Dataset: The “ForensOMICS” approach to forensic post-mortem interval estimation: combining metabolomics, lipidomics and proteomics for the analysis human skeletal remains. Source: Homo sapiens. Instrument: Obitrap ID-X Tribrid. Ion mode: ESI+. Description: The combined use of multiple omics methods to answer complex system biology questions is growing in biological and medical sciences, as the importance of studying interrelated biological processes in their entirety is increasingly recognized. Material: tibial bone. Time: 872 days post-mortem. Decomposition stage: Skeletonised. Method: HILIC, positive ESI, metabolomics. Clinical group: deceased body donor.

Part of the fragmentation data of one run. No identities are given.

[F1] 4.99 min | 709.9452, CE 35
major:
87.044	89.060	133.086	177.113
moderate:
104.939	110.014	113.060	119.132	388.478	496.272	664.460

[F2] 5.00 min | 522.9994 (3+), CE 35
major:
133.085	173.455	173.465	177.111	221.138	255.519	702.885	1178.481
moderate:
150.228	156.419	167.213	275.636	282.289	1249.161

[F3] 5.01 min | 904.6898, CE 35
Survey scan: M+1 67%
major:
133.085	151.847	179.973	222.007	311.171	363.990	391.085	396.113	453.466	554.295	610.936	613.256	640.223	655.198

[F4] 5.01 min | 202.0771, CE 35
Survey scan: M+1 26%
major:
202.077
moderate:
184.132
minor:
59.076	66.922	78.918	102.091	111.102

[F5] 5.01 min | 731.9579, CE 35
major:
89.060	133.086	177.113
moderate:
87.044	117.092	258.744	305.957	574.068	635.666

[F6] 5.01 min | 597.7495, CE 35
major:
87.043	89.059	128.960	133.085	147.169	205.952	407.873	476.394

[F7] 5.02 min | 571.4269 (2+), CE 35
major:
133.085	173.462	177.111
moderate:
117.090	134.088	199.124	221.138	260.325	264.299	428.765	429.265	682.380	878.405	946.005

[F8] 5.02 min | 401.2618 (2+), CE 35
major:
89.059	125.098	143.947	147.348	147.357	147.366	147.375	173.461	192.984	195.361	217.161	297.535	371.847	694.798

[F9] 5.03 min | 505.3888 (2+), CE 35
major:
133.085	173.462	177.111	221.137	362.221
moderate:
158.014	172.347	195.602	239.148	449.626	544.025	547.327	612.349	786.370

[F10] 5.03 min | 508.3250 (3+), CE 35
major:
133.085	173.455	173.464	177.111	491.430
moderate:
146.635	149.293	221.138	243.149	273.906	397.367	404.328	696.327	736.956

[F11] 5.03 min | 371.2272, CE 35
major:
89.059	268.262	327.939	339.189	355.108

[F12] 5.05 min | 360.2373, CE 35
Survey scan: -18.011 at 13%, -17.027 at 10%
major:
174.112	288.179	360.237
moderate:
115.914	156.101	308.734

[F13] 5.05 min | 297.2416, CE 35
major:
66.054	67.054	70.065	95.085	98.998	102.984	109.100	115.086	126.054	133.111	170.021	183.137	279.144

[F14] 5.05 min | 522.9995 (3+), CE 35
major:
133.085	173.454	173.464
moderate:
177.111	199.125	221.138	234.309	283.175	301.499	494.634	500.464	581.997	835.059	1510.752

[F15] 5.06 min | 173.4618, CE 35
major:
57.070	59.021	78.986	142.037

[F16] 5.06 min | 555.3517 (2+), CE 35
major:
133.085	147.340	147.348	147.358	147.368	147.377	173.461	177.111	257.081	371.226	374.281	449.243	693.492	784.490

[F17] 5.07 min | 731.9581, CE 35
major:
87.044	89.060	133.086	177.112
moderate:
92.907	102.067	138.914	193.847	221.138	486.891	519.130	540.975	626.653	646.338

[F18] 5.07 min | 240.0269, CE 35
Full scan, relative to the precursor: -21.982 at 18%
major:
240.027
moderate:
66.929	173.819	191.201

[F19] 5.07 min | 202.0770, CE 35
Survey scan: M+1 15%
major:
202.077
minor:
91.950	146.887	164.805	184.132

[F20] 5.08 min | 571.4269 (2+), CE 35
major:
133.085	173.460	514.225
moderate:
117.090	146.413	177.112	199.124	217.651	221.138	240.932	246.760	356.641	892.486	1083.111

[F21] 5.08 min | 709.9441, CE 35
major:
89.060	133.086	177.112	496.270	664.457
moderate:
87.044	240.034	263.775	339.845	352.656	407.688	514.226	534.444	608.390

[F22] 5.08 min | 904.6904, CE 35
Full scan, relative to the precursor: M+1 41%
major:
104.948	106.065	129.068	133.085	143.005	163.075	737.768	831.414	888.661

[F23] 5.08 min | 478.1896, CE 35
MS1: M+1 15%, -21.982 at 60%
major:
478.189
moderate:
280.125	361.148
minor:
89.059	121.856	233.109	338.308

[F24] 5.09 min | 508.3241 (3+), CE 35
major:
133.085	173.457	173.466	177.111	491.429
moderate:
184.843	280.476	286.719	346.245	397.714	479.653	607.458	1269.118	1296.982

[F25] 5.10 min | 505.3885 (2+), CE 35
major:
133.085	173.454	173.463	177.111	221.137	362.221
moderate:
211.853	341.342	529.002	544.250	569.680	571.236	635.384	764.424

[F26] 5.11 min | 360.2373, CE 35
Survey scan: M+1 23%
major:
174.112	176.862	315.206	360.237
moderate:
76.033	229.803

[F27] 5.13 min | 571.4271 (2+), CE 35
major:
133.085	173.454	173.463	177.111	221.138	428.762	514.224
moderate:
134.089	178.115	240.952	541.740	547.975	563.415	864.245

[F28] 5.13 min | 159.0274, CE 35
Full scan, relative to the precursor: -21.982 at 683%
major:
97.890	106.103	159.027

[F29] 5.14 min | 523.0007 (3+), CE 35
major:
133.085	173.455	173.464	177.112	199.124	221.138	279.216	305.366	314.165	350.553	388.550	417.532	712.216	1497.231

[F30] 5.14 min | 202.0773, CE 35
major:
202.077
minor:
83.095	102.091	151.853

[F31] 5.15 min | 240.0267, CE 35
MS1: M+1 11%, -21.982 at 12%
major:
240.027
moderate:
68.075	69.042	182.110

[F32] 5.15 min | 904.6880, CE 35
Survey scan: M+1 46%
major:
97.874	148.862	191.008	268.071	273.102	359.836	373.807	389.460	441.266	775.012	815.404

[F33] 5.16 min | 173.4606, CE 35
major:
55.288	59.092	62.628	62.749	66.456	69.423	71.060	120.723	121.274	159.493	171.241	173.463

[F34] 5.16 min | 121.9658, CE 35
major:
51.175	64.845	66.503	68.425	93.446	99.931

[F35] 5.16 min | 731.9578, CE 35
major:
89.060	133.086	177.112
moderate:
87.044	148.822	452.703	555.066

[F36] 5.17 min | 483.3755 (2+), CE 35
major:
133.085	173.461	284.178	340.207
moderate:
177.111	221.137	283.176	314.639	316.518	375.512	783.678	844.211	882.635	948.132

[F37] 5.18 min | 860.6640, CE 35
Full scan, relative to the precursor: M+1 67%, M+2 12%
major:
132.157	133.085	158.070	212.085	247.905	293.161	336.801	370.878	416.876	515.541	667.918	844.641

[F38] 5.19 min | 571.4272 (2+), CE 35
major:
133.085	173.460
moderate:
134.089	138.919	164.918	177.112	200.794	221.138	221.639	320.674	514.226	552.505	621.391	791.591

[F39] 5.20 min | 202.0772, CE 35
major:
202.077
minor:
156.801	191.992

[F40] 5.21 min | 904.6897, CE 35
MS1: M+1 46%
major:
112.849	113.844	133.085	142.140	191.861	193.006	244.133	393.924	506.143	507.413	800.537	820.354

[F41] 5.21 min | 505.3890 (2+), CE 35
major:
133.085	173.454	173.464	177.112	362.222
moderate:
199.626	221.138	223.478	294.743	319.532	355.427	516.108	836.752	956.037

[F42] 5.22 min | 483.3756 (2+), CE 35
major:
133.085	173.455	173.464
moderate:
177.111	221.775	268.604	283.175	284.176	340.209	416.663	480.091	586.026	666.494	679.199

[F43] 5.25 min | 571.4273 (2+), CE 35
major:
133.085	173.461	177.111
moderate:
221.137	341.342	430.116	435.901	437.275	666.034	716.319	768.467	804.447	905.697	973.320

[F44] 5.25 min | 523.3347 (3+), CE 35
major:
133.085	173.461
moderate:
173.467	177.111	199.125	221.137	283.083	309.189	514.542	517.238	521.402	561.429	1247.458	1336.579

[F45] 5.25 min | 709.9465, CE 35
major:
87.044	89.060	133.086	177.112	664.461
moderate:
118.837	181.986	199.126	221.139	251.172	545.690	581.396

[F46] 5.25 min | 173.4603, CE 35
major:
53.983	69.069	76.874	78.905	94.118	99.861	110.096	156.101

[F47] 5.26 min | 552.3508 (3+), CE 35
major:
147.351	147.360	147.370	173.461	177.112	221.138	535.455
moderate:
147.342	190.005	267.495	279.051	617.827	650.894	987.845

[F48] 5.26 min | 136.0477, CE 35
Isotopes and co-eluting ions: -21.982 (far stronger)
major:
136.050
moderate:
52.924	100.971	128.826

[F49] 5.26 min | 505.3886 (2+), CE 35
major:
133.085	173.458	177.111	362.221
moderate:
173.467	221.137	291.268	340.890	348.709	503.305	559.240	591.351	614.708	635.379

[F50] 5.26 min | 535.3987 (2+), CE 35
major:
104.947	106.121	122.090	123.138	133.085	153.307	173.462	207.867	224.915	339.745	471.795	500.697	537.798	682.383

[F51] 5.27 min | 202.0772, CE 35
major:
202.077
minor:
52.909	63.951	100.913	179.143

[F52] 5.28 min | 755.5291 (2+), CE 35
major:
173.458
moderate:
133.085	173.467	175.788	177.111	216.673	220.797	236.401	276.669	319.457	388.840	392.647	437.798	1205.116

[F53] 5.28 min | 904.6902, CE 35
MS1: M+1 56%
major:
106.063	125.936	130.047	133.085	153.874	180.039	221.858	299.842	329.343	530.927

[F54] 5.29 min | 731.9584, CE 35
major:
87.044	89.060	133.086
moderate:
115.849	150.926	264.091	422.047	433.395	498.416	635.126	660.336

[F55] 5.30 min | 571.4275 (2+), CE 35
major:
133.085	173.458	177.111
moderate:
134.089	135.142	173.466	178.114	210.138	218.637	221.138	247.886	337.021	584.746	657.663

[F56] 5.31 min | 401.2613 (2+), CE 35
major:
173.461
moderate:
89.059	181.068	185.979	196.897	198.865	209.063	211.803	237.190	263.564	265.245	269.908	653.007	716.548

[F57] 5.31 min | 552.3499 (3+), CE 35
major:
147.341	147.350	147.359	147.368	173.463	177.111	199.125	229.838	239.486	283.175	330.862	344.421	535.455	1378.003

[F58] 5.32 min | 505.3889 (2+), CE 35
major:
133.085	173.455	173.466	177.111	362.222
moderate:
192.080	199.125	221.138	270.873	300.474	339.921	341.342	503.303	861.578

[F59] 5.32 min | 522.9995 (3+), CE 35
major:
133.085	173.454	173.464	177.112
moderate:
221.137	499.346	556.074	597.710	766.039	944.367	1256.780	1329.458	1372.545	1485.181

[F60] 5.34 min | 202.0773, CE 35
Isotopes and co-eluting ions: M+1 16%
major:
202.077
minor:
95.964	167.001	198.182

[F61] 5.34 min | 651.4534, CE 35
major:
87.043	89.059	93.073	104.017	133.085	362.440	377.072	479.456	598.022

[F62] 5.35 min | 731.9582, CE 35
major:
89.060	133.086
moderate:
87.044	177.113	185.927	221.138	239.998	295.769	399.254

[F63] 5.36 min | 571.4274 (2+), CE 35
major:
133.085	173.455	177.111
moderate:
134.089	173.464	221.137	237.408	266.009	283.174	318.261	627.179	641.546	905.699	949.718

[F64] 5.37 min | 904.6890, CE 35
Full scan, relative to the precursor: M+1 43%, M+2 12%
major:
93.955	118.850	122.974	133.085	147.105	177.111	214.142	423.097	641.279	645.143	867.218	869.105

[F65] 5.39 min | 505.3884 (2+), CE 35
major:
133.085	173.459	177.112
moderate:
117.090	123.096	167.220	174.647	199.124	209.751	248.167	314.763	345.807	362.222	362.724

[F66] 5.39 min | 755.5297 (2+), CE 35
major:
133.085	173.459
moderate:
144.137	172.117	177.111	208.221	218.258	219.335	235.010	354.509	537.984	1081.004	1109.156	1401.353

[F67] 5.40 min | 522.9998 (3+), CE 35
major:
133.085	173.458	177.111
moderate:
186.587	220.182	221.138	265.163	286.862	466.459	674.066	810.238	963.050	1407.633	1481.956

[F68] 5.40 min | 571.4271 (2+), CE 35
major:
133.085	173.460	177.111	221.138
moderate:
229.651	283.172	319.131	375.652	423.152	429.264	594.470	740.102	949.711	981.295

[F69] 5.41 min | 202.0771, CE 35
major:
202.077
minor:
102.091	112.005	115.094	134.847	150.114	170.837

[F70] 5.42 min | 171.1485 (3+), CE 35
major:
173.128	173.457
moderate:
75.961	92.830	99.799	101.400	173.077	173.466	201.069	306.800	316.681	330.982	402.205	496.397

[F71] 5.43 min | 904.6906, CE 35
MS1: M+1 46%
major:
110.847	133.086	138.973	194.199	195.930	307.914	441.747	479.098	515.206	557.630	658.356	796.628

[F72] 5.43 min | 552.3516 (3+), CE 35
major:
147.344	147.352	147.361	147.370	147.379	173.460	177.112	221.138	288.194	535.455	687.639	863.948	1443.344	1498.986

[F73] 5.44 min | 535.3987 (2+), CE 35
major:
133.085	173.457
moderate:
119.510	122.174	177.111	231.180	236.524	360.607	429.770	539.825	543.512	879.092	921.684	1035.842

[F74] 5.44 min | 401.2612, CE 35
major:
86.096	89.059	99.992	133.085	135.089	140.883	242.929	249.852	256.128	340.828	360.111

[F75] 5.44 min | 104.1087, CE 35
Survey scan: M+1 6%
major:
60.080	104.107
moderate:
58.065
minor:
59.073

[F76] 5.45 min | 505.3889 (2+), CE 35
major:
133.085	173.462	177.112	362.222
moderate:
130.479	159.711	170.155	194.821	197.484	221.137	383.686	503.563	534.810	823.482

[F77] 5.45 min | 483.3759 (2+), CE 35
major:
120.080	133.085	173.462
moderate:
161.045	177.111	245.041	283.174	286.372	297.852	340.209	355.348	426.108	449.183	511.169

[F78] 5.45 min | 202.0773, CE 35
major:
202.077
minor:
54.984	59.026	167.106	176.849

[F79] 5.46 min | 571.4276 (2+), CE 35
major:
133.085	173.457	173.468	177.112
moderate:
199.626	267.750	357.337	422.526	428.761	473.274	476.611	649.973	718.148	1081.503

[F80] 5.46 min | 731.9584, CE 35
major:
89.060	133.086	177.112
moderate:
87.044	99.870	113.873	144.814	219.195	221.139	261.889	480.183	577.279

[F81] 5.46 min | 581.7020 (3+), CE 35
major:
147.348	147.357	147.366	147.374	173.456	173.463	177.111	221.138	298.903	407.261	471.341	656.096	740.124	1339.683

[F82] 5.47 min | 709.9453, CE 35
major:
89.060	133.086	177.113
moderate:
87.044	178.115	197.215	199.125	213.894	221.139	222.769	406.853	496.271	664.460

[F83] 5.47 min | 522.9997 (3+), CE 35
major:
133.085	173.456	173.466	177.112
moderate:
134.775	156.227	162.813	191.041	199.124	221.138	262.628	279.891	317.665	657.403

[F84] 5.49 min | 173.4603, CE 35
major:
51.030	57.070	59.917	65.988	72.080	88.044	110.122	156.138

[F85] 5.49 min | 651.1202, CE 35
major:
89.059	133.085	144.950	177.111	237.026	257.291	312.810	386.110	558.147

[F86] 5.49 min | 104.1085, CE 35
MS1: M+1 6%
major:
60.080	104.107
moderate:
58.065
minor:
59.073

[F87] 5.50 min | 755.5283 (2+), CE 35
major:
133.085	173.460
moderate:
138.845	151.491	158.137	161.941	220.322	229.713	237.340	277.736	342.232	555.440	768.840	1306.915

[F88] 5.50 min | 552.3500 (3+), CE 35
major:
173.459	535.455
moderate:
148.011	173.060	177.111	179.386	195.542	221.137	231.155	283.175	292.827	389.609	639.131	1434.173

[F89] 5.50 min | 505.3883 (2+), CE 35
major:
133.085	147.352	147.361	177.111	221.137	362.222
moderate:
147.341	147.372	147.381	173.462	362.723	459.282	652.406	816.636

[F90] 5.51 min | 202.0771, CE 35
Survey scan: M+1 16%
major:
202.077
minor:
98.032	99.977	137.065	175.099	186.775

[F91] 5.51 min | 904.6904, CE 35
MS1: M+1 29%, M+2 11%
major:
109.894	133.085	166.975	183.807	187.783	307.052	399.979	402.923	436.853	476.274	486.807	561.910	740.705	862.655
